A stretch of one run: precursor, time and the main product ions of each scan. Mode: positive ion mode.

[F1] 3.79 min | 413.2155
+ 0-8% at m/z 107.1082; 254.1343; 265.1476.
++ 8-33% at m/z 109.0682; 125.0640; 125.0981; 131.0802; 133.0891; 139.0751; 149.0940; 175.1542; 183.1077; 207.0544; 211.1447; 249.0893; 255.1570; 283.1557; 291.1896; 332.6753; 357.2467; 377.2401; 379.2485; 409.1404; 410.2242; 411.1808; 411.2397; 411.2698.
+++ 33-100% at m/z 413.2122.

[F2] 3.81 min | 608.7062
++ 8-33% at m/z 80.0538; 87.0450; 113.0588; 124.0830; 144.0803; 146.0954; 155.0976; 188.1086; 203.1254; 221.1412; 232.1378; 243.1531; 265.1638; 283.1616; 335.1881; 371.1468; 379.2075; 406.2181; 463.2502; 569.3019; 591.3788; 605.2837; 605.3171; 606.3468.
+++ 33-100% at m/z 89.0612; 133.0846; 177.1114; 199.1243.

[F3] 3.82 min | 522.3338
++ 8-33% at m/z 123.0522; 124.0812; 134.0911; 143.1052; 177.1110; 199.0962; 221.1457; 225.1036; 309.1317; 351.1516; 385.1887; 395.2254; 459.2430; 463.2949; 465.2949; 489.2526; 505.2646; 505.4015; 519.2090; 519.3549; 519.6252; 520.2487.
+++ 33-100% at m/z 89.0607; 133.0812; 147.0992; 519.2557; 519.2869; 520.3061.

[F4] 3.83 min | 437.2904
+ 0-8% at m/z 123.0821; 143.1067; 167.0705; 173.1134; 178.0892; 202.0781; 219.1065; 221.1064; 233.1161; 241.1421; 254.1709; 269.1741; 319.1582; 329.2022; 361.1618; 371.2251; 375.1501; 381.2144; 393.1331; 417.2443; 419.2668; 435.1547.
++ 8-33% at m/z 135.0812; 377.2352; 435.1999.
+++ 33-100% at m/z 435.2398; 435.2662; 437.2859.

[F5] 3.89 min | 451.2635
+ 0-8% at m/z 125.0958; 133.0730; 143.1092; 145.0958; 179.1054; 189.1159; 209.0814; 209.1152; 211.0926; 220.0983; 224.0958; 235.0893; 245.0701; 251.1275; 267.1649; 323.1838; 391.2066; 393.1826; 413.2699; 415.2433; 419.2482; 421.2201; 433.2508; 448.2931.
++ 8-33% at m/z 309.1660; 335.1829.
+++ 33-100% at m/z 449.2511; 451.2645.

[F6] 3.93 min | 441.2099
+ 0-8% at m/z 81.0688; 84.0749; 95.0143; 117.0931; 133.0715; 133.1039; 137.0633; 143.1160; 144.0776; 182.1286; 188.0566; 195.1050; 207.0870; 242.1542; 267.1263; 285.0273; 291.1460; 301.0826; 303.1944; 307.1877; 352.1330; 409.2216; 421.2359; 425.3055; 439.2937.
++ 8-33% at m/z 125.0990; 439.2325.
+++ 33-100% at m/z 441.2119.

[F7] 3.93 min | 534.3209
++ 8-33% at m/z 146.0949; 165.0886; 167.1107; 168.1073; 175.1481; 225.0867; 243.1551; 254.1398; 257.0631; 262.1299; 291.1538; 347.1719; 431.2651; 437.2411; 517.2832; 517.3181; 532.3069.
+++ 33-100% at m/z 80.0546; 89.0605; 102.0683; 124.0791; 133.0842; 155.1014; 177.1140; 199.1255; 221.1392; 531.2709; 534.3203.

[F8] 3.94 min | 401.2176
+ 0-8% at m/z 97.0635; 99.0441; 143.0330; 151.1100; 165.0890; 167.0986; 171.1025; 193.1214; 233.0742; 236.0828; 261.1459; 290.1893; 302.0914; 307.2017; 339.1398; 363.2608; 399.2768; 399.3057.
++ 8-33% at m/z 83.0861; 125.0952; 157.0851; 189.1102; 227.0933; 227.1289; 383.2026; 399.1992; 399.2503.
+++ 33-100% at m/z 401.2202.

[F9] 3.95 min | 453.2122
+ 0-8% at m/z 125.0963; 251.1246; 335.1760; 393.2253; 417.2553; 434.2580; 450.2503.
++ 8-33% at m/z 309.1645; 433.2567.
+++ 33-100% at m/z 451.2664; 453.2111.

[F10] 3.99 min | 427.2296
+ 0-8% at m/z 109.0637; 125.0970; 126.1008; 133.1013; 135.0831; 149.0938; 151.0772; 151.1180; 153.0919; 161.1190; 175.1300; 184.0828; 192.0914; 193.1173; 209.1575; 227.1194; 255.1212; 267.1244; 267.1590; 275.1394; 391.2430; 407.2796; 409.1799; 409.2524; 411.2000; 413.1644; 425.2345.
+++ 33-100% at m/z 427.2323.

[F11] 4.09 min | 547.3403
++ 8-33% at m/z 80.0575; 188.1022; 201.1531; 247.1311; 293.1713; 309.1889; 347.1288; 395.1989; 436.1714; 439.2733; 511.2705.
+++ 33-100% at m/z 89.0611; 102.0697; 125.0585; 133.0864; 155.1003; 167.1063; 177.1130; 210.1169; 223.0795; 275.1639; 307.1456; 347.1857; 377.1909; 419.2397; 427.1584; 531.2955; 545.3010.

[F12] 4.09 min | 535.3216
+ 0-8% at m/z 87.0455; 105.0752; 113.0605; 115.0781; 171.0644; 188.0993; 193.1196; 249.1468; 265.1368; 267.1231; 279.1720; 283.0977; 310.1730; 363.1787; 381.2245; 419.2346; 435.2770; 476.2574.
++ 8-33% at m/z 89.0604; 102.0681; 133.0848; 177.1115; 199.1256; 517.3170; 532.3027.
+++ 33-100% at m/z 533.2709; 533.3101; 535.3245.

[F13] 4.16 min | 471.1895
++ 8-33% at m/z 83.0855; 111.0782; 124.0822; 127.1101; 133.0830; 143.1098; 178.0753; 190.0837; 227.0594; 227.1266; 231.1373; 245.0672; 249.1891; 263.0835; 265.1288; 271.1072; 281.0963; 301.0943; 309.1666; 435.2734; 436.3181; 439.2741; 453.2948; 455.2245; 468.2680; 469.2165; 469.2543.
+++ 33-100% at m/z 471.1895.

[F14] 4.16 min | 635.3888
++ 8-33% at m/z 87.0831; 131.0790; 155.0967; 167.0784; 202.1002; 215.1380; 235.0885; 275.1496; 303.0786; 311.2025; 351.1874; 353.1960; 355.0714; 356.1584; 365.1938; 391.2049; 407.2063; 433.2213; 462.2396; 465.2178; 498.2827; 505.2868; 597.3054; 607.5626; 622.1725; 632.2758; 632.3589.
+++ 33-100% at m/z 633.3665.

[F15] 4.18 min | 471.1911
+ 0-8% at m/z 133.1120.
++ 8-33% at m/z 89.0593; 95.0497; 99.0404; 125.0944; 137.0252; 163.1113; 171.1067; 175.1188; 188.0810; 209.0571; 245.0720; 245.1396; 263.0834; 285.1402; 289.1190; 301.0924; 319.1104; 334.1007; 343.1343; 363.2540; 411.2551; 413.0851; 456.2275; 468.2589; 469.2380; 469.2668.
+++ 33-100% at m/z 471.1885.

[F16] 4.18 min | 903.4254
+ 0-8% at m/z 165.0937; 215.1405; 223.0777; 227.0630; 233.0908; 249.1544; 302.0980; 390.1863; 457.2711; 474.2469; 511.2339; 529.3096; 533.2660; 564.2812; 577.3079; 637.6902; 813.5724; 872.6304; 874.7257; 899.5267.
++ 8-33% at m/z 245.0706; 301.0998; 455.2234; 472.1944; 473.2433; 901.5216; 903.4272.
+++ 33-100% at m/z 471.1902.

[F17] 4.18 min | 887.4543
+ 0-8% at m/z 125.0821; 189.0916; 227.1288; 234.1232; 255.1526; 259.1336; 263.0783; 289.1786; 299.1290; 315.1884; 319.2019; 377.1638; 391.1823; 435.2524; 451.2417; 459.2340; 506.2455; 624.3061; 641.3802; 804.7780; 848.6616; 883.4111; 883.4684; 885.4749.
++ 8-33% at m/z 456.2402; 457.2256; 471.1980.
+++ 33-100% at m/z 455.2243.

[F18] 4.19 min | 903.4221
+ 0-8% at m/z 191.0677; 199.0761; 205.0896; 209.0511; 221.0789; 227.0592; 275.1707; 301.1047; 347.2051; 453.2784; 456.2289; 473.2457; 491.2580; 491.2950; 508.2452; 521.2363; 577.3526; 594.2077; 618.7144; 663.3018; 795.4262; 852.3514; 900.4769.
++ 8-33% at m/z 245.0692; 263.0804; 472.1925; 901.5182.
+++ 33-100% at m/z 471.1932.

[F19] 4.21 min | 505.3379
++ 8-33% at m/z 95.0460; 123.0437; 124.0828; 139.0761; 143.1025; 209.1105; 221.1190; 237.1040; 243.1570; 245.0293; 265.1410; 320.1983; 331.1899; 347.1621; 377.2000; 415.2795; 443.2135; 479.7678; 487.2613; 487.3621; 491.2646; 493.2553; 497.2356; 502.2852; 503.2246.
+++ 33-100% at m/z 503.2716; 503.3072; 505.3360.

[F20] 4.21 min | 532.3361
+++ 33-100% at m/z 89.0576; 125.0965; 133.0819; 155.0991; 163.1094; 181.1233; 187.1164; 220.1044; 229.1152; 247.1570; 249.0579; 251.1514; 261.1014; 277.1436; 317.1287; 403.2281; 410.1563; 422.1771; 435.2447; 461.2481; 471.1911; 477.2823; 497.2963; 497.3161; 515.2545; 529.2711; 530.2736; 530.3583.

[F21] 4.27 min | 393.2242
+ 0-8% at m/z 164.0694; 169.9829.
++ 8-33% at m/z 121.0697; 121.0913; 136.1290; 139.0150; 167.1485; 182.0967; 185.1209; 189.0495; 207.1364; 209.1129; 219.0905; 233.1185; 312.1530; 313.6629; 353.1245; 355.2308; 361.2059; 373.2707; 375.1030; 375.2442; 377.2147; 377.2688; 378.2751.
+++ 33-100% at m/z 391.2020; 391.2501; 393.2267.

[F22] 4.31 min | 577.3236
++ 8-33% at m/z 89.0582; 139.0400; 143.1105; 167.0737; 173.1169; 209.1162; 241.1123; 246.0763; 262.1329; 267.1240; 298.1834; 337.2012; 347.1488; 355.2208; 373.2190; 401.2191; 407.2336; 462.2544; 463.2933; 477.2708; 517.2743; 521.3081; 539.3516; 549.3524; 559.3186; 561.3647; 574.3690.
+++ 33-100% at m/z 575.3238.

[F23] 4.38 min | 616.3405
++ 8-33% at m/z 268.9255; 352.9517; 415.9725.
+++ 33-100% at m/z 127.0808; 176.9666; 210.9190; 212.9163; 227.9224; 243.9407; 244.9275; 245.9357; 246.9184; 247.9336; 269.9358; 285.9565; 287.9445; 289.9439; 290.9314; 331.9500; 341.2016; 351.9586; 413.9794; 475.9935; 477.9876; 540.0026; 558.0137; 613.3036; 613.3476.

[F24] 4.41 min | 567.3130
+ 0-8% at m/z 97.0668; 159.0798; 225.0387; 252.1382; 307.1451; 319.1773; 335.1829; 363.2176; 367.2036; 369.2600; 391.1683; 395.1943; 546.3458.
++ 8-33% at m/z 89.0613; 123.0435; 125.0924; 141.0892; 146.0911; 153.0877; 177.1090; 251.1224; 419.2058; 421.2590; 563.3539; 564.3035.
+++ 33-100% at m/z 564.3604; 565.3004; 565.3708.

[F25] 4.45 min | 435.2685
+ 0-8% at m/z 111.1158; 125.0902; 149.0953; 151.0773; 167.0739; 167.0991; 179.0700; 196.0578; 207.1426; 227.1283; 245.1336; 250.1674; 251.0698; 254.0706; 268.1527; 271.1665; 281.1695; 317.1820; 324.6933; 329.1371; 335.1851; 377.2319; 410.2520; 415.2543; 417.2650; 419.2847.
++ 8-33% at m/z 433.2579.
+++ 33-100% at m/z 435.2711.

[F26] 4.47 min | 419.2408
+ 0-8% at m/z 123.0789; 125.0944; 141.0918; 146.0641; 165.1293; 180.1485; 211.0938; 229.1416; 232.1195; 235.1094; 237.1062; 261.8010; 318.1772; 319.2419; 321.1307; 325.1763; 326.1586; 361.2391; 361.8754; 383.1798; 398.2301; 400.6510; 417.1926.
++ 8-33% at m/z 227.1293; 233.1120; 399.2371; 417.2572.
+++ 33-100% at m/z 419.2408.

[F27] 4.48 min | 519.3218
++ 8-33% at m/z 89.0566; 123.0482; 155.0795; 173.1188; 175.0949; 245.1371; 293.1742; 303.0412; 307.1553; 321.2050; 329.1815; 333.1614; 345.2095; 359.1735; 359.2151; 373.2178; 375.2520; 387.2384; 421.2487; 426.1821; 461.2809; 483.2905; 498.1878; 499.3138; 501.3214; 516.2650; 516.9595.
+++ 33-100% at m/z 517.3076.

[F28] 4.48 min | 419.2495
++ 8-33% at m/z 95.0500; 99.0463; 126.0976; 141.0892; 161.1313; 195.1335; 211.0961; 221.1531; 240.2392; 259.1064; 267.1260; 302.0647; 337.1304; 361.2278; 364.1512.
+++ 33-100% at m/z 137.0980; 145.0633; 176.0682; 227.1300; 229.1486; 233.1119; 245.0784; 245.1387; 319.1522; 399.2360; 400.2341; 417.2271; 417.2538.

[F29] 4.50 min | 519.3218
+ 0-8% at m/z 125.0962; 133.0879; 175.0894; 211.1347; 215.1642; 223.0880; 267.1915; 284.1054; 320.1696; 337.2096; 351.1370; 354.1724; 423.2391; 463.2576; 481.2904; 483.2842; 484.3046; 516.2999.
++ 8-33% at m/z 335.1860; 341.1917; 359.2049; 387.2312; 417.2608; 461.2774; 501.3049.
+++ 33-100% at m/z 517.2755; 517.3135; 519.3245.

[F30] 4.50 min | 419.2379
+ 0-8% at m/z 99.0769; 125.0967; 143.1049; 148.0415; 149.0243; 155.1083; 157.0830; 163.1110; 165.1342; 180.1535; 190.1270; 191.1426; 217.0996; 230.0465; 233.0737; 233.1093; 243.1711; 245.1426; 323.1195; 355.1998; 373.2555; 394.2065; 399.2413; 402.2696.
++ 8-33% at m/z 227.1294; 417.2236; 417.2624.
+++ 33-100% at m/z 419.2404.

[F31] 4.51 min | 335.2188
+ 0-8% at m/z 131.0402; 135.1166; 141.0907; 171.1140; 173.1183; 193.1219; 201.1643; 215.0368; 227.0530; 230.1424; 231.0528; 233.0702; 239.1142; 241.1317; 245.1538; 257.1363; 261.1606; 272.2111; 290.1914; 296.1563; 312.1630; 317.2043; 326.1738; 333.1164.
++ 8-33% at m/z 175.1131; 333.1662; 333.1974.
+++ 33-100% at m/z 335.2208.

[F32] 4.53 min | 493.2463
++ 8-33% at m/z 124.0872; 127.0739; 141.0476; 147.1197; 165.0204; 167.1002; 215.1272; 223.0182; 223.1473; 250.1148; 251.1330; 267.1428; 268.1578; 284.0626; 287.1906; 289.0888; 294.7057; 351.1800; 367.2056; 393.2503; 398.2259; 457.2860; 463.1941; 483.7559; 490.2851; 490.3347.
+++ 33-100% at m/z 183.1021; 491.2886.

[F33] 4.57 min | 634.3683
++ 8-33% at m/z 139.0369; 151.0774; 159.1171; 165.1308; 173.0978; 177.0992; 204.1331; 220.1408; 227.1320; 238.1186; 265.1692; 279.1809; 293.2044; 333.2012; 419.2396; 437.2496; 470.4796; 472.2090; 491.2599; 517.2759; 614.3264; 615.3614.
+++ 33-100% at m/z 375.2231; 613.3439; 631.2899; 631.3484; 632.3547; 634.3612.

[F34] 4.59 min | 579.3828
+ 0-8% at m/z 119.0870; 134.0987; 165.0865; 175.1097; 184.0758; 259.1660; 267.1578; 327.1584; 335.1863; 357.1565; 435.2234; 464.2614; 493.2997; 531.3049.
++ 8-33% at m/z 193.1210; 267.1170; 283.0823; 311.1722; 363.2162; 380.1844; 391.2281; 393.2586; 463.2867; 477.2932; 521.3169; 561.2987; 576.3232.
+++ 33-100% at m/z 577.3361.

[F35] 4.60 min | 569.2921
+ 0-8% at m/z 167.1064; 195.1055; 196.1044; 205.0718; 213.0885; 217.0399; 245.0618; 279.1928; 283.1545; 339.1710; 382.1875; 383.1660; 385.3443; 407.2246; 409.1796; 409.2224; 422.2659; 423.1979; 548.3533.
++ 8-33% at m/z 121.1023; 143.1048; 183.1035; 381.1891; 566.3004; 566.3799; 567.2693; 567.3245.
+++ 33-100% at m/z 569.2922.

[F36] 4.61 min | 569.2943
+ 0-8% at m/z 99.0811; 133.0905; 135.0829; 155.1033; 181.0812; 183.1023; 207.0580; 209.1494; 231.1360; 245.1102; 245.1480; 263.1380; 267.1554; 268.1521; 315.1830; 349.2060; 359.2155; 381.2279; 409.1858; 425.2502; 450.1987; 477.2571.
++ 8-33% at m/z 257.1494; 395.2035; 397.2282; 567.3260.
+++ 33-100% at m/z 566.3772; 569.2934.

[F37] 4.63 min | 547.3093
++ 8-33% at m/z 89.0570; 147.1016; 153.0537; 162.0977; 192.0937; 211.0499; 217.1008; 268.1554; 360.2102; 371.2080; 373.2279; 387.1958; 393.2940; 397.2314; 401.1819; 513.2973; 531.2974.
+++ 33-100% at m/z 125.0939; 227.1273; 245.1369; 359.2079; 369.2306; 387.2371; 511.2931; 529.3007; 530.3054; 545.2793; 545.3467.

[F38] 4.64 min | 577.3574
++ 8-33% at m/z 90.0655; 99.0830; 113.0601; 143.1051; 151.0850; 174.1295; 183.0976; 191.1104; 209.1082; 219.0559; 233.0722; 277.1404; 321.9019; 335.1814; 337.1964; 361.1743; 363.2225; 379.2149; 433.2156; 437.2386; 463.2692; 523.0736; 523.3359; 557.3535; 558.2942; 566.0718; 574.3102.
+++ 33-100% at m/z 575.3224.

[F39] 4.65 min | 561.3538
++ 8-33% at m/z 103.0786; 123.0869; 125.0958; 131.0844; 151.1127; 153.0903; 165.0931; 173.1130; 177.0923; 189.1295; 211.0942; 227.1339; 227.1570; 241.1427; 245.1306; 263.1400; 289.1904; 290.1629; 351.2340; 353.1918; 375.2175; 377.2281; 402.2252; 413.2214; 503.2948; 542.3165; 559.2410.
+++ 33-100% at m/z 559.3300.

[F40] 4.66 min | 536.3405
++ 8-33% at m/z 89.0570; 101.0652; 104.1074; 124.0368; 125.0945; 133.0873; 167.1061; 181.0866; 209.1325; 232.1385; 251.1217; 291.1949; 301.1856; 305.1836; 335.1841; 393.2236; 417.2198; 421.2040; 433.2548; 481.2639; 500.3112; 519.3208; 519.3465.
+++ 33-100% at m/z 184.0712; 518.3215; 533.2997; 533.3546; 534.3115.

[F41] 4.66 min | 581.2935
+ 0-8% at m/z 184.1212; 189.1240; 209.0774; 209.1220; 289.1599; 321.1291; 363.2091; 393.2018; 438.2521; 449.2586; 543.3699.
++ 8-33% at m/z 87.0464; 109.0650; 125.0982; 133.0854; 135.0827; 191.1013; 204.1283; 209.1597; 267.1599; 277.1756; 293.1883; 463.2686; 501.2531; 578.3361; 578.3943.
+++ 33-100% at m/z 579.3504; 581.2925.

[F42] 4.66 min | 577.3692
++ 8-33% at m/z 81.0689; 95.0843; 121.1062; 125.0965; 143.1076; 147.1023; 188.1013; 193.1282; 216.7899; 227.1365; 322.8406; 332.2127; 335.2237; 361.1977; 370.2304; 373.1988; 375.2540; 385.2270; 447.2478; 461.2485; 463.2664; 479.2470; 503.3230; 521.3145; 559.3678; 561.3380.
+++ 33-100% at m/z 574.3549; 575.3124.

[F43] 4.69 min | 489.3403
+ 0-8% at m/z 99.0830; 144.0618; 177.1215; 255.1252; 303.2280; 346.1651; 376.1663; 399.6957; 436.9266; 453.2595; 470.3404.
++ 8-33% at m/z 97.0649; 189.1182; 199.0630; 267.2008; 285.0709; 295.1933; 317.1714; 333.2047; 345.1824; 375.2146; 451.2498; 453.3136; 463.3065; 486.2460; 487.2645; 487.3014.
+++ 33-100% at m/z 489.3381.

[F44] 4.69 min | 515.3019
++ 8-33% at m/z 102.0687; 121.1019; 127.0759; 141.0891; 149.0971; 152.0813; 173.0762; 174.1077; 191.0234; 209.1540; 227.1874; 231.1457; 235.0989; 238.1833; 420.2349; 433.2513; 449.2899; 463.2492; 479.3363; 484.2787; 498.2794; 512.3203; 513.2894; 513.3322.
+++ 33-100% at m/z 361.1971; 499.3080; 513.2566; 515.3051.

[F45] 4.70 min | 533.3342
++ 8-33% at m/z 99.0460; 109.1023; 184.0725; 189.1100; 209.1310; 223.1510; 345.2287; 359.2415; 364.1018; 374.2178; 415.2267; 471.7854; 475.2662; 477.2735; 497.3064; 498.3094; 513.3597; 516.3395; 517.3101; 518.3322; 519.3342; 531.3626.
+++ 33-100% at m/z 125.0946; 245.1382; 373.2279; 387.2349; 515.3193; 531.2872.

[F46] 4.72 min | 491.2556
++ 8-33% at m/z 83.0561; 95.0872; 111.0649; 145.1012; 149.1050; 165.1296; 175.0739; 197.0975; 199.0833; 223.1485; 268.1322; 288.1349; 315.1559; 315.2004; 317.1884; 319.1956; 327.1660; 333.2063; 335.1824; 352.1536; 367.1671; 378.1797; 417.2420; 473.3630; 488.2538; 488.2951.
+++ 33-100% at m/z 489.2807; 489.3331.

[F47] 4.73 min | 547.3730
++ 8-33% at m/z 109.0654; 115.0767; 133.1055; 140.0955; 143.0896; 151.0753; 155.0861; 179.1084; 181.0905; 191.1270; 249.1140; 249.1468; 278.1387; 293.1402; 317.1759; 319.0970; 334.1729; 335.2299; 371.3639; 373.1896; 375.1783; 385.2174; 530.2868; 544.2947; 544.3309; 545.2309.
+++ 33-100% at m/z 545.2761; 545.3132.

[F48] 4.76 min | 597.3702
++ 8-33% at m/z 89.0582; 107.0843; 133.0895; 143.1052; 159.0691; 173.0608; 173.0968; 173.1235; 177.1126; 233.0620; 261.1645; 307.2034; 351.0519; 385.2148; 409.1895; 421.2376; 439.2498; 451.2657; 501.2205; 559.3465; 573.1923; 581.3494; 584.3593; 593.8538; 595.4030.
+++ 33-100% at m/z 594.3378; 595.2861; 595.3470.

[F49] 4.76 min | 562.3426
++ 8-33% at m/z 85.0650; 89.0579; 107.0879; 127.0846; 229.1562; 246.9155; 289.1806; 349.1969; 401.2275; 425.2535; 447.2328; 463.2528; 544.3456; 546.8819.
+++ 33-100% at m/z 133.0872; 177.1285; 189.1062; 227.1308; 231.1178; 245.0675; 356.2155; 383.3046; 447.2708; 543.3152; 559.3292; 559.3785; 560.3220; 562.3472.

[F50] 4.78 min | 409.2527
+ 0-8% at m/z 155.0322; 181.0305; 215.0628; 332.2315.
++ 8-33% at m/z 90.0564; 95.0455; 97.1006; 101.0680; 143.1050; 163.1164; 171.1407; 172.1374; 197.0167; 217.0612; 237.1091; 263.1837; 293.1683; 296.1632; 335.1572; 374.2861; 375.3146; 385.1629; 388.7062; 389.2946; 393.2663; 407.1706.
+++ 33-100% at m/z 407.2328; 409.2579.

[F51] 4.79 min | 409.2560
++ 8-33% at m/z 95.0485; 99.0472; 119.0854; 139.0786; 143.1052; 166.0916; 167.1488; 171.1005; 171.1395; 173.1289; 209.0856; 223.1281; 251.1258; 296.1385; 322.2273; 333.2046; 354.2554; 356.2389; 377.1919; 380.7277; 389.1862; 391.2343; 391.2719; 393.2671; 398.1735; 407.2125.
+++ 33-100% at m/z 407.2437; 409.2567.
